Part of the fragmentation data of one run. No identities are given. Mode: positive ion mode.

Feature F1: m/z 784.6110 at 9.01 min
184.074;100  185.076;6  607.435;3

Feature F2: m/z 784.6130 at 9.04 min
184.074;100  185.077;7

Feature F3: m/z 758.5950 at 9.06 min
184.074;100  185.077;6

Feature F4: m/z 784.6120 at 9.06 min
184.074;100  185.077;6

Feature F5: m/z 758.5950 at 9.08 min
184.074;100  185.077;6

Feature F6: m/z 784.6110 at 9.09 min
184.074;100  185.077;7

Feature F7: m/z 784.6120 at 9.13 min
184.074;100  185.077;6

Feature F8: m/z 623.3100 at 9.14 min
89.059;17  120.091;17  133.084;20  177.114;17  217.165;18  273.187;45  274.188;15  275.201;15  335.259;42  347.216;24  453.352;80  454.360;20  528.119;19  535.444;20  543.191;21  605.240;16  605.279;100  606.265;61  606.298;15  607.261;25  607.285;23  607.427;55  608.440;38  609.448;25

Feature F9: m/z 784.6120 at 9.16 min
184.074;100  185.076;6

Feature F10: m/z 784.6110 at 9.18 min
184.074;100  185.077;7  768.515;3

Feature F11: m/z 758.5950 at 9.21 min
184.074;100  185.077;6

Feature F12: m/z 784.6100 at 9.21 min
184.074;100  185.077;7  768.517;6  769.521;2

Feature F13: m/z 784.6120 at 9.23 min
184.074;100  185.077;6  768.512;4

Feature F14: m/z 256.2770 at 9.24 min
58.067;29  74.061;16  81.069;21  85.100;24  88.076;100  95.088;16  102.093;40  111.082;15  116.109;12  133.123;11  136.933;12  149.135;11  161.132;17  169.060;19  215.157;12  237.216;11  240.274;10

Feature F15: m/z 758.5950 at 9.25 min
184.074;100  184.113;2  185.077;6

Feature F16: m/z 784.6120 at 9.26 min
184.074;100  185.077;6

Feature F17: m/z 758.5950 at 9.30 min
184.074;100  184.113;2  185.077;6

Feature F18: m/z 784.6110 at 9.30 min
184.074;100  185.077;6

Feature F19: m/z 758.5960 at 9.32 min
184.074;100  184.113;3  185.077;6

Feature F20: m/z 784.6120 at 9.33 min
184.074;100  185.077;6

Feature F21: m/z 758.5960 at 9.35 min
184.074;100  184.113;2  185.077;6

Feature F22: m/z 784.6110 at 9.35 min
184.074;100  185.077;5

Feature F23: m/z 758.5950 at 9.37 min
184.074;100  184.113;3  185.077;6

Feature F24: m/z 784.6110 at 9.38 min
184.074;100  185.078;7

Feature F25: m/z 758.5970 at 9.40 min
184.074;100  184.113;3  185.077;6

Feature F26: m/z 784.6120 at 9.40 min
184.074;100  185.077;6

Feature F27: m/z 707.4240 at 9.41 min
184.074;100

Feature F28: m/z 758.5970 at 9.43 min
184.074;100  184.113;3  185.077;6

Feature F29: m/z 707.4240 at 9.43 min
706.519;1  707.315;1  707.398;100  707.481;5

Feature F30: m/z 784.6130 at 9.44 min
184.074;100  185.077;6

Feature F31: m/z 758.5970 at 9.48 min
184.074;100  184.113;3  185.076;6

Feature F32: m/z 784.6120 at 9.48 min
184.074;100  185.077;7

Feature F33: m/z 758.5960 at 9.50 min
184.074;100  184.113;3  185.077;6

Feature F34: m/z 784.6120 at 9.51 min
184.074;100  185.076;6

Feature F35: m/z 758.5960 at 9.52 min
184.074;100  184.113;3  185.076;6

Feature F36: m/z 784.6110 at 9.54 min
184.074;100  185.076;7

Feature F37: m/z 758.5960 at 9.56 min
184.074;100  184.113;3  185.077;6

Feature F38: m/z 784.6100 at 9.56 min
184.074;100  185.077;7

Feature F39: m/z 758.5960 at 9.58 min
184.074;100  184.113;3  185.077;5

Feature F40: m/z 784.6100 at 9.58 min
184.074;100  185.077;7

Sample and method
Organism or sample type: Camellia sinensis
Material: green tea
Project: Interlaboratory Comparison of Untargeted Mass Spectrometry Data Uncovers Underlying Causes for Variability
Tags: natural products, green tea, comparison
Repository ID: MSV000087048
